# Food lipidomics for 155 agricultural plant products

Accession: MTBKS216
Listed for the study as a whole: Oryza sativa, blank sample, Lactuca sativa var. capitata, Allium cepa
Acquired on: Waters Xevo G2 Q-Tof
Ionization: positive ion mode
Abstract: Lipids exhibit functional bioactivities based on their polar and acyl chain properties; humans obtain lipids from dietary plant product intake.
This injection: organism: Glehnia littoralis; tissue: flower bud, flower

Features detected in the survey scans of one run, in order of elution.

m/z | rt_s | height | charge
182.989 | 5 | 4.4e2 | -
146.984 | 5 | 3.4e2 | -
149.027 | 6 | 2.8e2 | -
188.962 | 6 | 6.9e2 | -
170.129 | 7 | 6.4e2 | -
129.103 | 7 | 3.4e2 | -
391.273 | 7 | 4.0e2 | -
190.957 | 8 | 3.8e2 | -
139.078 | 8 | 3.2e2 | -
149.927 | 8 | 8.1e2 | -
149.028 | 8 | 3.0e2 | -
171.151 | 9 | 7.0e2 | -
147.930 | 9 | 7.7e2 | -
197.004 | 9 | 4.9e2 | -
188.954 | 9 | 4.5e2 | -
188.966 | 9 | 2.8e2 | -
129.106 | 10 | 3.3e2 | -
146.981 | 10 | 2.8e2 | -
182.988 | 10 | 2.5e2 | -
170.134 | 10 | 2.8e2 | -
207.162 | 11 | 3.9e2 | -
169.136 | 11 | 3.8e2 | -
111.093 | 11 | 3.1e2 | -
141.962 | 12 | 2.8e2 | -
144.984 | 12 | 8.0e2 | -
149.934 | 12 | 7.9e2 | -
217.107 | 12 | 6.1e2 | -
125.069 | 12 | 3.7e2 | -
129.104 | 13 | 3.3e2 | -
391.278 | 13 | 2.6e2 | -
182.987 | 13 | 3.4e2 | -
155.977 | 13 | 4.4e2 | -
233.067 | 14 | 4.7e2 | -
633.143 | 14 | 1.7e3 | -
499.116 | 14 | 8.9e2 | -
153.128 | 14 | 8.3e2 | -
425.145 | 15 | 1.7e3 | -
104.109 | 15 | 1.6e3 | -
118.088 | 15 | 1.5e3 | -
699.167 | 15 | 1.4e3 | -
121.065 | 15 | 1.0e3 | -
159.065 | 15 | 1.0e3 | -
184.083 | 15 | 9.6e2 | -
641.200 | 15 | 9.3e2 | -
577.188 | 15 | 8.3e2 | -
589.186 | 15 | 7.9e2 | -
685.182 | 15 | 7.8e2 | -
478.125 | 15 | 7.0e2 | -
163.061 | 15 | 5.9e2 | -
205.055 | 15 | 4.0e2 | -
450.114 | 15 | 4.0e2 | -
111.058 | 15 | 3.1e2 | -
409.150 | 16 | 1.7e3 | 1
522.189 | 16 | 1.7e3 | -
531.065 | 16 | 1.5e3 | -
393.152 | 16 | 1.4e3 | -
667.206 | 16 | 1.2e3 | -
127.041 | 16 | 1.1e3 | -
169.052 | 16 | 1.1e3 | -
180.088 | 16 | 7.2e2 | -
647.226 | 16 | 6.1e2 | -
601.183 | 16 | 5.0e2 | -
207.065 | 17 | 1.6e3 | -
287.055 | 17 | 1.5e3 | -
121.069 | 17 | 1.3e3 | -
188.072 | 17 | 9.4e2 | -
163.041 | 17 | 8.9e2 | -
517.130 | 17 | 8.8e2 | -
431.135 | 17 | 8.6e2 | -
138.094 | 17 | 7.2e2 | -
491.171 | 17 | 5.2e2 | -
467.101 | 17 | 4.6e2 | -
350.060 | 17 | 3.7e2 | -
147.044 | 17 | 3.1e2 | -
115.041 | 17 | 2.9e2 | -
270.084 | 18 | 1.8e3 | -
229.088 | 18 | 1.3e3 | -
355.174 | 18 | 8.9e2 | -
170.128 | 18 | 8.1e2 | -
227.071 | 18 | 8.0e2 | -
241.089 | 18 | 6.6e2 | -
487.218 | 18 | 6.6e2 | -
264.091 | 20 | 7.3e2 | -
135.118 | 20 | 6.4e2 | -
450.228 | 22 | 1.3e3 | -
491.141 | 22 | 7.3e2 | -
171.149 | 22 | 6.5e2 | -
275.097 | 22 | 6.2e2 | -
453.236 | 22 | 5.8e2 | -
369.138 | 24 | 1.0e3 | -
315.090 | 24 | 8.1e2 | -
111.093 | 24 | 2.6e2 | -
193.051 | 26 | 1.6e3 | -
337.144 | 28 | 1.3e3 | -
181.103 | 28 | 6.9e2 | -
288.195 | 29 | 1.6e3 | -
435.235 | 29 | 9.5e2 | -
329.147 | 31 | 1.1e3 | -
147.046 | 31 | 6.6e2 | -
155.975 | 31 | 6.1e2 | -
